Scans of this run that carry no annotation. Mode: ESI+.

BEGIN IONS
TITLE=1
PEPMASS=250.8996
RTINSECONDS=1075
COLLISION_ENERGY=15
128.8728 62
132.9018 100
194.9221 65
197.0950 69
END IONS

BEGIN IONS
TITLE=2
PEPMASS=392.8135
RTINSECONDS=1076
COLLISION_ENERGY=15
156.8887 41
166.0213 28
210.8819 28
212.8240 48
220.8808 40
228.8478 34
230.8325 37
258.7997 28
258.8316 100
259.7716 34
260.7858 30
260.8012 33
262.7779 35
263.8631 29
265.8622 27
268.8261 28
302.8398 34
308.8452 34
310.7938 27
311.7977 39
317.8191 25
319.3283 66
333.8139 31
334.1384 30
336.8203 24
344.7669 28
345.8202 34
346.8460 35
END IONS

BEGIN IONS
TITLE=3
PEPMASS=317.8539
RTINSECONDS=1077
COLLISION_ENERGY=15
115.9587 43
117.9086 34
139.9295 39
167.9177 41
178.0744 34
183.8183 39
184.8896 55
190.8506 70
198.8354 36
199.8960 64
207.8775 64
209.8354 45
210.0862 48
211.8673 100
212.0357 57
213.0298 80
214.8837 52
234.8383 57
250.3155 34
256.8770 48
258.8213 55
259.1413 50
259.8420 59
262.8594 64
269.8556 45
276.8665 50
288.8309 66
300.8354 43
END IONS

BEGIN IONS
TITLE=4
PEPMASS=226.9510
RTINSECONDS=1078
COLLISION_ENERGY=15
118.6825 100
202.0798 56
207.5572 85
END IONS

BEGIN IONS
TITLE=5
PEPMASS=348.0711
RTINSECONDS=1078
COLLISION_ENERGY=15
119.0342 17
127.8841 10
128.8951 8
136.0635 100
156.9872 7
183.8420 6
185.8390 9
202.8345 9
204.8310 33
204.8418 7
209.8679 7
214.8584 8
222.0752 8
222.8288 7
246.8228 6
248.8254 20
249.8224 7
249.8311 9
266.8216 12
266.8360 6
267.8302 19
267.8658 6
283.8438 8
284.8432 7
285.8486 9
290.8157 9
312.8438 7
327.3972 8
END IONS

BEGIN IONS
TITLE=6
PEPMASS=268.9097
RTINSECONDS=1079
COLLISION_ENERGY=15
113.0528 75
144.9219 64
171.8594 71
171.8639 38
178.8721 47
179.9562 67
187.8538 94
189.8676 50
192.8687 100
204.9043 58
209.8678 64
212.8748 53
252.9830 44
END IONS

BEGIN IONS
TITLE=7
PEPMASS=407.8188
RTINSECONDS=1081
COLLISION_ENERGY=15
156.8859 80
199.9758 47
209.8476 39
218.8100 49
228.8192 47
232.2826 37
245.8307 56
248.0821 42
250.8410 51
256.8526 37
257.8027 37
261.8469 47
264.8000 100
267.7833 61
270.8165 76
279.8281 44
292.9011 54
295.8433 39
299.8020 42
300.8174 60
302.8125 69
304.2556 42
309.1097 54
326.7963 46
327.7849 61
350.0818 44
350.7677 53
359.7469 80
END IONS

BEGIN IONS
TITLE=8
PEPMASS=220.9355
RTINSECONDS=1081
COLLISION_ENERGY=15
133.9113 36
162.6499 100
END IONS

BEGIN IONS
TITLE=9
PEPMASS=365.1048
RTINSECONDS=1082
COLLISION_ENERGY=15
162.9092 28
164.9319 24
167.8865 51
177.1429 38
196.8511 29
197.0915 25
202.8965 25
203.9501 65
204.8361 37
214.8738 29
216.8636 41
228.8379 100
229.8732 74
234.8678 28
245.9412 31
247.8537 38
250.8494 31
251.8739 25
260.8327 31
260.8429 37
262.7963 29
264.8064 26
280.8375 28
293.2377 44
304.8247 25
308.8559 28
313.8291 56
318.8484 28
END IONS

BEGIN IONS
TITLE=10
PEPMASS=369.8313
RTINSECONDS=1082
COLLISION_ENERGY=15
124.9947 48
133.9066 35
137.9773 38
141.0695 37
156.9283 50
178.8831 52
184.8520 44
193.0417 37
204.8361 40
214.8297 35
214.8374 54
248.8087 31
249.8289 52
259.2678 54
272.2249 63
283.8897 50
285.8552 38
291.8381 100
302.8399 48
310.8380 38
311.8281 44
311.8615 33
312.8112 35
326.8082 35
333.7873 73
334.8139 42
335.8424 62
367.6653 38
END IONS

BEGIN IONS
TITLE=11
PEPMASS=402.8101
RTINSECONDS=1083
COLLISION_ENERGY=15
144.9353 55
171.8410 45
171.8588 84
199.0674 50
235.9980 39
245.9586 98
248.8908 98
262.8057 91
264.7963 39
265.7979 64
266.8536 61
267.8756 52
277.1223 68
280.7942 100
283.0114 50
283.7979 68
289.8411 50
299.8995 45
306.7700 66
309.8244 50
310.8234 93
317.7765 61
333.8268 52
339.0865 50
342.8112 43
357.8087 59
385.0277 43
385.7268 86
END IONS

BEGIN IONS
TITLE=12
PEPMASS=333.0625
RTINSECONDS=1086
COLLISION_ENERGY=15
139.9249 29
150.9145 29
158.9143 36
181.0259 31
194.1056 100
194.8692 29
198.8647 47
201.0381 35
203.0590 49
205.8442 55
214.9166 31
217.8383 44
218.8426 34
224.8517 36
228.8853 64
232.8356 29
245.8227 35
255.8553 62
256.8701 36
271.8443 35
272.8518 40
287.8505 72
289.1318 40
290.8318 36
300.8997 35
311.0824 42
314.8364 31
317.8466 36
END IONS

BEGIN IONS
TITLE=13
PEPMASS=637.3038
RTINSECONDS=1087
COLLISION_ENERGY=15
173.0742 49
178.0740 56
251.8799 90
291.8305 49
297.9666 85
301.0626 88
302.8500 49
305.8369 95
316.7371 68
337.0250 68
348.7894 46
357.1697 95
392.7390 73
401.7764 63
411.7243 66
436.7965 46
441.6968 76
460.8766 71
467.7032 63
477.7756 49
486.8222 100
489.7015 88
500.6780 54
522.3217 49
576.3857 59
589.6329 61
595.1971 56
609.7045 85
END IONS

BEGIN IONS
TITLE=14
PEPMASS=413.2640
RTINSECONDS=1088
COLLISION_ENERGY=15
118.9765 27
158.9860 38
189.0141 30
212.8549 26
214.1978 46
229.8606 45
244.7927 41
248.0715 39
261.3053 27
261.7648 30
262.7708 28
264.7834 34
264.8188 30
266.7608 28
267.8100 92
282.7997 49
283.8236 46
287.7623 49
291.7974 27
294.8254 31
311.8012 38
326.9681 31
329.8112 51
338.7555 49
349.0006 39
355.7970 100
374.7828 31
405.2431 85
END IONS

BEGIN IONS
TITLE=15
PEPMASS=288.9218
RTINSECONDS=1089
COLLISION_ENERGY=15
128.0236 50
128.0813 98
129.8804 65
130.8727 38
159.0256 55
159.8627 38
162.9382 100
187.8642 55
190.8941 38
193.8740 65
194.8568 88
202.8965 55
208.8943 40
212.8681 28
212.8722 78
228.8865 48
247.8854 67
251.8344 75
269.9473 40
END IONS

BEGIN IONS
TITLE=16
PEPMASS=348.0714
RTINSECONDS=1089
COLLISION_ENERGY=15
119.0351 20
136.0585 16
136.0643 38
161.0730 8
165.1158 7
174.9208 12
185.8381 7
195.0705 10
204.8316 100
205.8346 27
206.2487 7
220.8323 8
221.8175 10
222.8376 13
222.8465 27
247.8161 10
248.8273 14
251.8469 11
256.8164 9
258.8860 15
261.8010 7
265.8324 27
266.8321 39
267.8290 7
286.8545 9
287.8459 15
289.8083 7
332.8111 8
END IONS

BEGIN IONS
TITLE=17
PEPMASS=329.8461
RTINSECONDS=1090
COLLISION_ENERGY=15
127.8880 55
131.1703 41
132.9048 41
137.0725 52
138.8752 47
144.9316 43
164.9016 76
167.8561 43
198.1257 45
200.0825 39
218.8394 41
218.8489 68
218.8814 57
218.8910 45
226.9105 39
231.8660 47
232.8321 100
233.8340 41
234.8366 69
236.1678 51
246.7850 43
248.8252 67
249.8363 58
270.8463 92
272.8485 59
287.8497 63
294.8774 45
296.8586 51
END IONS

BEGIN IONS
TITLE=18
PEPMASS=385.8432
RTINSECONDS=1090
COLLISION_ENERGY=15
184.8926 74
222.9059 68
224.8845 74
226.1016 50
239.8257 53
254.8397 87
254.8457 92
257.8220 63
262.8009 47
264.8014 50
268.8252 58
273.9620 58
276.8244 100
284.7964 50
284.8038 62
286.7840 58
298.8070 68
298.8139 69
300.9124 50
301.8297 50
302.8112 61
314.8326 50
324.8354 55
328.7986 79
329.8142 61
339.8338 58
368.0670 63
369.8326 50
END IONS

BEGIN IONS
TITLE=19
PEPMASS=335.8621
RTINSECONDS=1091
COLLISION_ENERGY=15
132.9313 98
154.8993 36
155.8772 36
171.8559 90
184.8668 42
185.8477 40
186.8368 46
189.8314 40
189.8442 52
189.8730 48
204.8309 86
206.8537 40
206.9021 56
214.1701 40
215.8494 90
217.8884 44
222.0525 46
222.9479 46
233.7972 38
233.8309 48
249.8290 58
250.8508 34
259.3279 52
262.8550 54
272.0880 44
275.7992 48
277.8267 100
299.8435 40
END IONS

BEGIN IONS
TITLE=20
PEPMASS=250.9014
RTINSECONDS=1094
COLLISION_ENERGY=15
133.9154 70
141.0158 50
148.9071 100
168.9231 87
177.0893 73
192.8581 50
END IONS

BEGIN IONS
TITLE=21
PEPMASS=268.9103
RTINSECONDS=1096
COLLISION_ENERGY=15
127.1255 28
135.0060 39
146.8967 33
147.0082 65
155.0891 85
156.8897 59
160.9107 28
171.8672 37
178.9284 28
182.9319 26
199.9309 48
200.2260 100
209.8702 75
209.8800 44
212.8739 25
212.8790 38
213.1255 31
229.0959 61
240.2342 80
251.9054 41
END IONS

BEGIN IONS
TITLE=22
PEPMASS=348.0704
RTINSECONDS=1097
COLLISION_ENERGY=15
112.9008 19
119.0360 11
136.0609 100
146.0194 22
156.8886 12
167.8268 19
179.0347 21
185.8392 22
188.8568 13
188.8631 14
191.8665 12
194.8707 12
202.8386 12
204.8328 81
212.9672 14
218.8232 16
222.8469 14
248.8297 16
249.8328 18
250.8079 14
250.8154 15
258.8282 19
259.8278 17
267.8398 42
284.8433 19
290.8061 13
302.0741 19
313.8303 12
END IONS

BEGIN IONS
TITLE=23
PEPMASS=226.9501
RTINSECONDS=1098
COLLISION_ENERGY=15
188.6390 100
200.1426 56
END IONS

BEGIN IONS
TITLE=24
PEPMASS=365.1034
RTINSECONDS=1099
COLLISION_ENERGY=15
128.8910 26
139.0241 47
140.8935 47
152.0563 35
154.0659 60
187.8312 46
203.8495 30
204.8293 44
206.8959 28
212.8894 58
216.0862 33
218.9072 39
228.8433 44
228.9320 32
243.7892 28
248.0741 35
262.8628 42
289.8376 54
294.8455 53
301.1310 35
301.1391 100
314.6760 75
314.8077 28
318.8525 33
323.0822 60
333.7870 37
342.8434 56
365.1085 37
END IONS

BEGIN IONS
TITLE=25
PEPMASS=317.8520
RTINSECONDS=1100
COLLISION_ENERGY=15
119.9292 44
128.8971 59
169.9653 81
184.8954 94
193.9145 59
197.1655 50
211.0847 72
216.8201 81
220.1150 91
222.8761 59
224.8944 47
231.0982 56
232.8257 69
234.8474 50
252.8924 47
255.9059 44
259.8975 62
259.9688 81
261.8044 75
264.7850 44
269.2975 100
271.7395 72
275.1154 44
282.9612 47
298.7946 78
END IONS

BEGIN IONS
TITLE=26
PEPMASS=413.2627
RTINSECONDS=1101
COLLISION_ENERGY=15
116.9336 45
119.0345 41
204.8346 74
210.2430 36
216.1230 46
218.8976 39
258.8382 38
258.8599 49
260.7675 38
265.8049 37
279.0630 35
280.7770 42
282.8521 35
283.8197 100
289.7731 32
293.7938 49
301.1444 46
310.7599 34
310.8293 57
311.7548 34
320.7958 34
326.8096 36
327.8105 57
328.8071 38
338.7967 35
349.7828 43
355.7978 78
367.8356 47
END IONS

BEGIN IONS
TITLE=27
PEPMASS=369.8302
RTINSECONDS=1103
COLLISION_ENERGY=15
112.9481 42
112.9829 44
160.9856 61
173.0297 44
192.8809 49
207.0151 61
225.0036 42
227.0100 47
236.8750 42
249.0843 54
249.8272 100
257.2927 44
261.8173 40
268.0022 40
268.8494 44
279.8025 70
280.7939 49
282.8153 65
283.8006 44
283.8360 40
284.8223 56
288.8437 61
291.8268 37
293.8025 58
302.8930 42
309.8341 82
322.9360 47
344.7785 42
END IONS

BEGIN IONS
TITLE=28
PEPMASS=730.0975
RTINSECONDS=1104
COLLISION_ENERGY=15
245.2171 34
249.1441 32
252.8786 66
292.9029 32
302.1216 30
372.0178 32
382.1211 68
389.7888 30
419.0381 32
436.1704 32
500.7641 30
501.2175 44
501.8436 42
505.6915 64
528.0778 62
529.6858 48
539.6235 56
566.6920 42
582.2892 100
588.7860 54
629.7714 32
660.5034 36
683.7672 36
694.6284 74
696.6630 38
700.6015 52
701.6418 36
713.6431 40
END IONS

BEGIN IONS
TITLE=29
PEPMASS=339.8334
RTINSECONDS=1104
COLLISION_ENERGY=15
132.9028 44
136.9280 42
164.9306 49
167.0386 100
177.9339 67
186.9872 44
187.8291 74
189.8273 58
190.8410 44
190.8477 63
191.8301 63
205.7558 44
217.8448 56
220.8102 44
222.8510 44
230.8271 51
233.8370 44
246.8949 88
250.8320 49
251.8455 60
264.7977 91
264.8509 46
279.8625 44
283.2648 44
292.8936 72
294.8381 53
302.7869 44
326.7673 53
END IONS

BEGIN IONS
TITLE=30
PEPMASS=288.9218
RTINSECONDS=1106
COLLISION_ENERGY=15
109.9858 38
128.8677 38
128.8756 38
144.8695 50
148.9195 47
170.9053 48
172.8601 38
187.0885 50
191.9095 77
209.8757 75
211.8612 71
211.8665 61
215.8268 73
223.0039 67
224.9106 70
228.2009 100
233.8273 38
244.8661 45
247.8832 67
END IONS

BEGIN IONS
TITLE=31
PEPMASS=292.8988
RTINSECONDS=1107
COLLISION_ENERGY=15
101.9196 24
128.8715 21
158.9264 34
162.8765 22
163.1112 59
169.8647 16
189.8647 17
190.8506 29
204.8324 31
206.8424 54
206.9010 17
209.8708 23
211.8923 28
217.8802 32
218.8179 24
241.8930 100
246.8829 16
250.8454 22
250.9153 26
255.8800 25
274.8491 16
END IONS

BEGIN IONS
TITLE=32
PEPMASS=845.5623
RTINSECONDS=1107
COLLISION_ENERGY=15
387.3968 33
465.9402 33
494.1641 33
501.4336 47
510.1659 71
560.5388 31
583.3093 42
598.6877 47
620.0378 33
625.6509 44
635.6779 69
653.5689 44
689.5509 51
690.6150 47
719.5790 33
724.6157 51
755.6633 40
761.7135 49
782.1599 53
783.5295 38
788.8948 42
795.7837 31
802.6171 100
813.4183 87
END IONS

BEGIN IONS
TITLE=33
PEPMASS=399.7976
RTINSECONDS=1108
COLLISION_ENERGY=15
180.9025 47
188.0602 69
189.9815 84
190.8595 51
196.8848 80
240.8725 75
249.1487 51
252.8481 96
262.7946 45
263.8486 53
264.8826 59
268.8674 100
279.7955 49
284.8186 51
286.7859 65
288.7603 73
291.7952 43
294.8005 51
296.8108 43
297.9426 47
310.7909 49
314.9193 57
316.2901 43
326.8506 45
333.9863 43
340.9266 43
349.8268 55
379.8452 94
END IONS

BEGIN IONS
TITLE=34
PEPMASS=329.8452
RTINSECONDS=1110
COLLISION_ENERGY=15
112.9258 27
164.9295 29
170.9288 42
189.8278 27
190.8280 29
191.8438 26
194.8749 47
208.8852 42
214.0676 39
214.8904 44
216.8556 56
218.8669 32
223.8421 27
231.8214 29
233.8454 31
243.8038 34
248.8266 100
249.8398 29
250.8293 44
264.9792 39
270.9651 32
272.8345 35
278.8384 35
287.8480 62
287.8572 37
293.8307 42
294.8229 35
325.3244 35
END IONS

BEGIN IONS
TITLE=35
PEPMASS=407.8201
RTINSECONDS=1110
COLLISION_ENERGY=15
171.8617 35
172.8620 33
202.8342 67
224.9105 41
229.7974 100
230.0878 60
240.7898 38
244.8251 36
261.8186 51
264.7958 67
264.8047 52
276.8136 74
280.7990 56
283.8822 36
285.8524 35
299.7935 44
300.7971 36
306.8274 48
319.1954 56
320.8368 36
326.7938 44
326.8081 70
327.8125 89
344.8181 70
348.8138 44
348.8773 71
386.9152 73
392.7811 36
END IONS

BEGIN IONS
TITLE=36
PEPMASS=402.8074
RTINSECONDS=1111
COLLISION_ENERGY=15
140.9189 36
170.8746 41
178.9467 33
202.8822 47
233.8433 33
236.0176 33
239.8094 52
244.8223 43
255.8262 45
264.8047 59
264.8187 36
265.8001 53
269.8200 57
271.9905 45
277.8372 47
292.0374 33
297.8289 47
298.7962 28
312.8476 66
320.7560 100
326.7611 41
330.8233 33
338.8036 53
346.7531 29
347.8105 29
349.4263 57
361.1781 34
365.8377 38
END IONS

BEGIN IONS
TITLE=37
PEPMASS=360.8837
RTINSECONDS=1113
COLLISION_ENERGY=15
126.0573 40
143.0257 38
149.9048 30
176.8424 38
186.9069 40
187.8291 52
198.8893 52
206.9027 100
210.8978 32
217.8636 30
224.9074 48
225.9083 32
226.9178 38
228.8219 46
239.8801 54
243.8412 50
247.0748 38
248.8303 78
259.8138 50
265.8235 40
269.8322 36
276.1805 48
282.7936 52
285.8443 38
293.8107 66
297.8476 75
297.8552 74
346.0561 66
END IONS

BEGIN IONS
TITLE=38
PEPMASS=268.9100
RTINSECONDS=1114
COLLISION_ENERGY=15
113.9608 30
126.0760 29
156.8925 38
178.9288 43
190.8687 45
206.9335 43
209.8645 38
209.8721 100
210.8781 33
212.7513 43
213.9116 33
234.9343 39
241.1983 24
241.8300 24
252.9450 39
254.2328 39
END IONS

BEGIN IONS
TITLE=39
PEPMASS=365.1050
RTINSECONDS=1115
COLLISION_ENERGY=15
102.9971 45
136.0643 35
146.9315 56
148.0605 40
161.0366 60
204.8362 36
208.9334 40
212.8735 60
212.8946 40
218.8761 38
230.9486 78
248.8452 65
260.9537 38
263.9079 44
265.8680 80
285.8061 40
289.8418 40
290.8475 38
292.8300 53
294.7971 35
302.8791 51
304.8018 55
308.8440 100
309.7957 40
316.2387 35
328.7694 38
346.7473 38
365.1061 59
END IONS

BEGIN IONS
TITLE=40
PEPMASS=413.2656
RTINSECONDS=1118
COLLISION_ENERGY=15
156.8913 37
172.8630 24
187.8495 27
194.1030 39
256.8438 28
260.7622 27
261.7621 28
262.8069 44
265.8030 100
266.8036 28
273.7928 28
282.2739 28
283.8148 40
301.1430 42
305.9093 31
307.7707 35
314.7922 24
319.8524 46
324.7885 35
342.8453 32
348.8058 34
350.8042 25
351.7838 35
355.8001 59
355.8097 27
373.7992 26
396.7713 28
409.2228 35
END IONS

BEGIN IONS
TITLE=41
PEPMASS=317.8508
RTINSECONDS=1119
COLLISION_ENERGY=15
128.9843 52
132.9032 52
144.9349 70
145.1801 34
164.9182 61
182.8329 100
186.8862 55
191.8574 64
207.8541 32
220.8485 41
232.0839 39
240.7986 34
240.8203 55
255.8007 39
258.8459 32
266.0621 34
272.9818 36
275.8355 34
276.8494 34
END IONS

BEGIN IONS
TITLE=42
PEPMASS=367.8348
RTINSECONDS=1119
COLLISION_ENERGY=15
156.8940 53
187.1789 64
206.8203 55
209.8710 57
210.0134 47
214.8833 43
215.8879 55
226.7925 34
228.8517 81
231.8405 100
233.8340 68
233.8546 60
239.8646 70
243.7863 40
244.7910 36
245.9124 62
250.7872 49
256.8280 85
260.8546 40
268.8044 36
272.8293 34
274.8002 43
275.9337 83
278.8332 36
281.9902 34
289.7786 34
307.0610 36
312.8101 34
END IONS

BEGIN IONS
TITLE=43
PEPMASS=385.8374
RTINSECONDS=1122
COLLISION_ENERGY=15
105.0679 45
121.0070 37
175.0202 43
177.8291 27
188.9187 18
199.8524 22
207.0310 35
218.8255 24
219.1046 23
227.0462 27
234.9582 18
236.8306 51
248.8342 23
251.0053 19
254.8413 39
256.8535 100
257.0822 21
261.3062 27
268.8924 18
269.1154 22
278.2418 33
279.8062 37
296.8351 22
299.7936 24
307.8887 21
324.8029 24
326.7997 22
357.2794 34
END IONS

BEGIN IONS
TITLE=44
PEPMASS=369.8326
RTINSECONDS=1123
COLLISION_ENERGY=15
118.9198 35
150.0402 31
156.0902 33
161.8675 76
166.9125 41
172.8574 35
209.8709 39
212.8742 37
220.8842 96
235.8368 48
236.9773 35
249.8172 65
249.8473 35
250.8080 39
251.8561 33
252.8403 41
257.0347 43
260.7694 35
276.8495 35
277.8042 50
281.7999 31
293.8220 37
294.7943 54
321.8085 69
323.8340 72
324.8326 100
327.8127 37
329.0492 37
END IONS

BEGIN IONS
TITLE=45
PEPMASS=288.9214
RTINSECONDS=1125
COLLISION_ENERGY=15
107.0477 24
121.0022 25
125.8708 25
126.8782 39
128.8707 19
129.0291 19
151.0971 20
152.1103 21
171.8573 18
173.8702 18
177.0460 49
189.8642 24
193.8916 19
197.9504 21
198.9309 20
210.8678 22
212.8699 100
214.8295 22
228.8875 26
229.1193 56
229.8737 20
231.1855 31
234.9181 31
251.9029 70
END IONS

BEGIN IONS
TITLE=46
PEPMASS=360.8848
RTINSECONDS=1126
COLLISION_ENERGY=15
136.0535 49
144.9321 41
170.9317 65
182.9157 41
186.9220 55
205.8404 63
206.8148 65
206.9052 48
210.8398 100
214.8097 39
217.9125 59
224.9763 57
232.8790 63
233.8607 88
239.9532 63
242.9513 65
252.8682 45
257.0471 41
258.8108 47
274.8816 88
296.8341 41
302.8454 45
304.8399 47
307.0410 69
307.8351 49
309.7976 45
323.8282 45
356.2290 65
END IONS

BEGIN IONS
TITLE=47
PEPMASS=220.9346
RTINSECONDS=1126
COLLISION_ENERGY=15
139.9767 100
150.8420 58
END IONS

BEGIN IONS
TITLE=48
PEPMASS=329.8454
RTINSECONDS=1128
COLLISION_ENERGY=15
136.9318 39
142.9107 38
154.8830 52
154.9080 74
161.0655 50
170.9102 32
172.8612 30
176.9355 30
191.8218 88
196.0501 32
198.8827 30
199.8280 42
211.9943 44
218.8761 56
220.8657 100
234.8828 44
248.8280 38
249.8385 80
250.8319 48
252.8353 74
266.8072 56
270.8491 42
272.8498 50
285.8621 42
287.8518 50
288.8539 78
289.8497 42
295.8251 48
END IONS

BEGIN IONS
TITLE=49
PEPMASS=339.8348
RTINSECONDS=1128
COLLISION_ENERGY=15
120.9547 32
122.9515 30
132.9034 70
150.9149 37
151.0018 79
158.9760 32
184.7796 58
186.8325 33
189.8413 35
193.8421 37
195.8253 33
196.9155 100
198.9190 30
203.1127 49
208.8463 49
208.8570 33
208.8712 40
233.8381 33
247.8471 49
252.0919 39
252.8994 39
254.8483 79
263.7744 32
264.8003 35
269.8449 32
274.1491 79
283.8427 33
307.8232 40
END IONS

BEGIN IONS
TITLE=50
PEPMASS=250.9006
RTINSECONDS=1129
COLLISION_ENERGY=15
123.2901 45
134.8935 58
195.9072 100
END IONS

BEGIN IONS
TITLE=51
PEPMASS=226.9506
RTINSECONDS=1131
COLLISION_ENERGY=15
107.0101 74
136.9054 51
149.9100 74
186.0966 100
END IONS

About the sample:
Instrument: Waters SYNAPT G2-S
